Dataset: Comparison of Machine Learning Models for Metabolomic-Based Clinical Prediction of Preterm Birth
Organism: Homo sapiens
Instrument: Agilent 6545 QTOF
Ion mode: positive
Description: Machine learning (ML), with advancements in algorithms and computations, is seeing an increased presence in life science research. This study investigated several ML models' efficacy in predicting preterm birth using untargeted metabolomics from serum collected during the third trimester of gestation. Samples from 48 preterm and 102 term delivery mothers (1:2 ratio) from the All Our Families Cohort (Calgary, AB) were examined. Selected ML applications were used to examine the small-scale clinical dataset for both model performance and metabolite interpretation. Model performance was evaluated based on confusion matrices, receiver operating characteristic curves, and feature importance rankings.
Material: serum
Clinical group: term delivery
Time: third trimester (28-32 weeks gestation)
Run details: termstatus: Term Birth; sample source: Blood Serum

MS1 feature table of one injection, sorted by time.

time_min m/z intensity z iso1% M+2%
3.99 631.329 4.6e2 - - -
3.99 559.309 2.2e3 1 27 -
3.99 151.073 1.7e3 - - -
3.99 183.063 1.4e3 - - -
3.99 764.430 1.2e3 - - -
3.99 548.292 6.0e2 - - -
3.99 543.306 5.5e2 - - -
3.99 686.371 4.8e2 - - -
4.00 175.034 3.1e3 - - -
4.00 388.219 2.5e3 1 20 -
4.00 158.047 7.6e2 - - -
4.00 427.230 6.1e2 - - -
4.00 570.325 4.6e2 - - -
4.00 386.204 2.0e3 - - -
4.00 154.050 8.5e2 - - -
4.00 305.148 7.7e2 - - -
4.01 335.157 9.4e2 - - -
4.01 113.096 8.2e2 - - -
4.01 189.014 7.0e2 - - -
4.01 199.058 6.5e2 - - -
4.02 363.161 1.2e3 - - -
4.02 728.382 1.0e3 1 38 -
4.02 390.248 1.7e3 1 21 -
4.02 245.186 1.3e3 - - -
4.02 255.120 1.2e3 - - -
4.02 192.100 9.2e2 - - -
4.02 301.151 7.1e2 - - -
4.02 235.095 5.0e2 - - -
4.03 701.390 9.3e2 1 33 -
4.03 227.125 8.7e2 - - -
4.03 307.162 6.4e2 - - -
4.03 239.089 1.5e3 - - -
4.03 204.100 6.8e2 - - -
4.03 317.155 6.5e2 - - -
4.03 176.105 6.2e2 - - -
4.03 603.334 5.4e2 - - -
4.03 61.508 5.0e2 - - -
4.04 196.058 1.0e3 - - -
4.04 667.377 1.0e3 - - -
4.04 270.190 6.0e2 - - -
4.04 212.097 4.7e2 - - -
4.05 142.976 4.6e2 - - -
4.05 167.067 1.8e3 - - -
4.05 536.270 1.0e3 1 35 -
4.05 253.163 5.2e2 - - -
4.06 190.084 8.9e2 - - -
4.06 308.688 6.7e2 - - -
4.07 463.290 9.0e2 - - -
4.07 213.073 8.5e2 - - -
4.07 169.083 5.8e2 - - -
4.07 152.107 5.7e2 - - -
4.07 294.167 4.7e2 - - -
4.07 542.301 2.0e3 - - -
4.07 260.185 8.4e2 - - -
4.07 224.164 5.5e2 - - -
4.08 100.076 1.3e3 - - -
4.08 184.169 5.7e2 - - -
4.08 524.283 2.0e3 1 35 -
4.08 165.049 5.8e2 - - -
4.09 275.080 1.6e3 - - -
4.09 753.447 6.4e2 - - -
4.09 207.063 5.3e2 - - -
4.09 336.666 5.2e2 - - -
4.09 197.115 5.1e2 - - -
4.10 594.325 2.4e3 - - -
4.10 243.120 2.2e3 - - -
4.10 115.041 1.2e3 - - -
4.10 191.127 6.2e2 - - -
4.10 616.368 1.5e3 1 34 -
4.10 632.364 8.1e2 - - -
4.10 414.198 5.9e2 - - -
4.11 259.115 2.5e3 1 10 -
4.12 317.206 2.7e3 1 16 -
4.12 441.246 1.7e3 - - -
4.12 255.084 1.4e3 - - -
4.12 289.152 1.1e3 - - -
4.12 595.328 7.9e2 - - -
4.12 316.686 5.8e2 - - -
4.13 289.125 9.5e2 - - -
4.13 335.658 7.1e2 - - -
4.13 264.125 6.3e2 - - -
4.13 402.199 4.9e2 - - -
4.13 126.091 5.8e2 - - -
4.13 116.550 4.9e2 - - -
4.14 116.107 6.6e2 - - -
4.14 295.078 5.4e2 - - -
4.14 202.084 2.6e3 - - -
4.14 371.227 4.6e2 - - -
4.15 186.068 2.8e3 - - -
4.15 601.319 8.7e2 1 35 -
4.15 453.230 5.6e2 - - -
4.15 163.073 9.8e2 - - -
4.15 398.204 7.5e2 - - -
4.15 322.212 6.4e2 - - -
4.15 251.124 4.7e2 - - -
4.16 241.104 2.3e3 - - -
4.16 271.115 1.3e3 - - -
4.16 221.128 1.3e3 - - -
4.16 201.110 1.2e3 - - -
4.16 189.050 6.3e2 - - -
4.16 190.084 5.1e2 - - -
4.17 753.449 2.2e3 1 33 -
4.17 509.272 1.0e3 - - -
4.17 263.138 7.7e2 - - -
4.18 287.100 3.3e3 1 14 -
4.18 265.120 2.5e3 1 16 -
4.18 213.073 1.7e3 - - -
4.18 253.154 1.6e3 - - -
4.18 446.225 1.3e3 1 22 -
4.18 200.164 1.2e3 - - -
4.18 202.596 8.1e2 - - -
4.18 305.148 7.0e2 - - -
4.18 112.533 4.9e2 - - -
4.18 612.335 8.5e2 1 41 -
4.18 263.052 5.4e2 - - -
4.18 499.251 4.9e2 - - -
4.18 519.316 4.8e2 - - -
4.19 700.387 3.4e3 - - -
4.19 751.428 3.0e3 - - -
4.19 670.377 2.9e3 1 36 -
4.19 155.013 1.2e3 - - -
4.19 130.023 1.0e3 - - -
4.19 77.039 9.8e2 - - -
4.19 310.059 9.2e2 - - -
4.19 950.518 8.9e2 - - -
4.19 95.049 8.9e2 - - -
4.19 264.018 5.2e2 - - -
4.19 196.039 5.0e2 - - -
4.19 765.415 2.4e3 1 33 -
4.19 218.012 1.2e3 - - -
4.19 839.450 1.0e3 1 49 -
4.19 275.138 8.3e2 - - -
4.19 201.138 8.0e2 - - -
4.19 558.241 7.4e2 - - -
4.19 472.241 7.0e2 - - -
4.19 206.034 6.9e2 - - -
4.19 714.402 6.9e2 - - -
4.19 199.039 6.6e2 - - -
4.19 397.070 5.9e2 - - -
4.19 742.398 5.6e2 - - -
4.19 908.506 4.7e2 1 66 -
4.20 333.149 2.1e3 1 19 -
4.20 550.259 1.1e3 2 73 -
4.20 372.497 9.3e2 3 63 -
4.20 113.986 6.9e2 - - -
4.20 165.052 5.1e2 - - -
4.20 345.179 1.7e3 1 16 -
4.20 211.130 8.8e2 - - -
4.21 291.168 1.7e3 - - -
4.21 350.206 1.2e3 - - -
4.21 197.115 1.0e3 - - -
4.21 778.445 9.6e2 - - -
4.21 410.147 8.0e2 - - -
4.21 301.152 4.6e2 - - -
4.22 364.222 1.1e3 - - -
4.22 210.170 4.6e2 - - -
4.23 193.143 3.0e3 - - -
4.23 610.319 1.1e3 1 36 -
4.23 294.085 7.8e2 - - -
4.23 116.550 6.8e2 - - -
4.23 407.188 6.7e2 - - -
4.23 269.135 1.5e3 - - -
4.23 123.080 7.6e2 - - -
4.23 117.091 5.9e2 - - -
4.23 213.012 5.8e2 - - -
4.24 727.436 8.9e2 - - -
4.24 287.145 7.9e2 - - -
4.24 706.396 7.5e2 - - -
4.24 797.439 6.6e2 1 49 -
4.24 163.084 4.9e2 - - -
4.24 538.299 4.9e2 - - -
4.24 252.120 4.6e2 - - -
4.24 311.886 1.2e3 2 28 -
4.24 625.771 8.2e2 2 60 -
4.24 513.303 8.1e2 - - -
4.24 659.361 7.2e2 - - -
4.24 420.835 6.5e2 3 70 -
4.24 364.723 6.3e2 - - -
4.25 614.780 3.1e3 2 57 -
4.25 415.512 2.7e3 3 62 -
4.25 217.097 1.6e3 - - -
4.25 312.136 8.5e2 - - -
4.25 571.309 4.6e2 - - -
4.25 229.104 2.0e3 - - -
4.25 402.863 1.2e3 3 67 -
4.25 622.763 1.2e3 2 67 -
4.25 521.749 1.1e3 2 59 -
4.25 361.152 1.1e3 - - -
4.25 723.403 1.0e3 1 40 -
4.25 90.008 8.9e2 - - -
4.25 136.563 7.0e2 - - -
4.25 529.730 6.2e2 - - -
4.25 187.096 4.6e2 - - -
4.26 497.272 1.9e3 - - -
4.26 353.490 1.4e3 3 49 -
4.26 345.082 6.6e2 - - -
4.26 166.086 6.2e2 - - -
4.26 687.809 5.9e2 - - -
4.26 635.351 2.3e3 1 40 -
4.26 705.393 2.2e3 - - -
